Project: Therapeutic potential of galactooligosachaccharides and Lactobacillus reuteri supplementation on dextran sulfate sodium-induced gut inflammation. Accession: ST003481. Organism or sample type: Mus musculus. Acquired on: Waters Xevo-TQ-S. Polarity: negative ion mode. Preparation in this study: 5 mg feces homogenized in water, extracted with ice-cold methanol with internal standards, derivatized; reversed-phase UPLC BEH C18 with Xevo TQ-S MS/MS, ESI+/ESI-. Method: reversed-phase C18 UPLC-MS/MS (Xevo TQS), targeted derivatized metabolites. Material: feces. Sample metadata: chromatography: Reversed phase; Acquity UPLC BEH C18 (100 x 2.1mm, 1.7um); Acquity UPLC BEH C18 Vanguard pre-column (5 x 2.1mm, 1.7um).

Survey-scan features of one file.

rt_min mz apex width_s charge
8.26 599.000 2.4e4 2 -
8.26 526.080 1.5e4 4 -
8.27 528.000 1.7e5 3 -
8.30 357.400 2.7e6 3 -
8.30 360.400 2.2e4 2 -
8.32 599.000 1.5e5 3 -
8.35 663.270 7.0e3 1 -
8.37 528.000 1.3e5 3 -
8.41 540.000 6.0e5 3 -
8.43 599.000 4.4e4 3 -
8.45 526.080 9.2e4 3 -
8.45 547.200 8.1e3 2 -
8.49 663.270 9.5e3 2 -
8.50 540.000 7.6e6 3 -
8.50 603.000 4.4e4 2 -
8.50 599.000 8.9e4 2 -
8.51 357.400 6.3e3 2 -
8.55 528.000 1.6e5 3 -
8.56 542.200 3.4e6 7 -
8.56 360.400 6.1e3 3 -
8.57 526.080 2.8e4 3 -
8.60 357.400 8.5e3 2 -
8.65 528.000 2.5e4 2 -
8.65 526.080 7.6e3 1 -
8.69 599.000 6.1e3 2 -
8.70 528.000 3.0e4 2 -
8.80 583.000 1.0e4 2 -
8.80 526.080 1.0e4 2 -
8.81 547.200 3.3e3 2 -
8.81 542.200 2.5e7 4 -
8.85 526.080 8.2e3 2 -
8.90 357.400 2.7e3 2 -
8.94 528.000 1.8e4 1 -
8.94 357.400 9.7e3 1 -
8.97 526.080 4.5e4 2 -
8.97 528.000 2.1e4 2 -
8.97 599.000 2.7e4 3 -
9.00 542.200 7.9e7 4 -
9.00 547.200 5.5e3 2 -
9.02 526.080 1.1e4 1 -
9.04 603.000 2.3e3 1 -
9.06 357.400 6.6e3 1 -
9.06 528.000 4.2e4 1 -
9.08 547.200 8.9e4 2 -
9.10 526.080 1.4e4 1 -
9.13 599.000 5.2e3 2 -
9.16 547.200 1.3e4 1 -
9.16 357.400 8.4e3 1 -
9.18 528.000 8.8e4 3 -
9.19 542.200 5.4e7 4 -
9.26 540.000 5.3e7 3 -
9.27 526.080 8.3e3 3 -
9.29 528.000 1.6e4 2 -
9.29 583.000 6.8e3 2 -
9.32 526.080 9.8e3 2 -
9.34 357.400 8.1e3 3 -
9.36 526.080 7.8e3 2 -
9.38 540.000 2.4e6 4 -
9.39 547.200 3.3e3 1 -
9.41 526.080 1.6e4 2 -
9.43 357.400 2.8e3 1 -
9.47 357.400 1.0e4 1 -
9.50 540.000 2.0e6 3 -
9.52 663.270 1.4e4 2 -
9.53 526.080 1.7e6 5 -
9.53 583.000 1.5e4 3 -
9.53 528.000 1.7e6 3 -
9.56 547.200 9.1e2 2 -
9.58 542.200 5.9e5 3 -
9.59 599.000 1.0e4 2 -
9.61 360.400 3.3e3 1 -
9.64 357.400 4.9e5 3 -
9.67 526.080 8.0e5 3 -
9.68 528.000 4.7e4 5 -
9.69 540.000 1.6e5 6 -
9.74 663.270 3.7e3 2 -
9.79 542.200 3.4e6 3 -
9.79 603.000 1.5e6 3 -
9.79 599.000 8.6e4 3 -
9.80 357.400 6.2e3 2 -
9.81 547.200 3.9e3 2 -
9.84 526.080 3.3e6 3 -
9.85 583.000 5.0e3 2 -
9.85 528.000 2.0e5 3 -
9.88 360.400 5.9e2 1 -
9.93 663.270 2.4e3 3 -
9.94 542.200 1.9e6 3 -
9.95 360.400 1.5e4 2 -
9.95 357.400 9.1e5 4 -
10.00 599.000 4.8e3 2 -
10.01 528.000 3.5e5 3 -
10.01 583.000 2.1e4 3 -
10.01 540.000 1.3e6 3 -
10.02 526.080 5.5e6 3 -
10.05 360.400 2.6e3 3 -
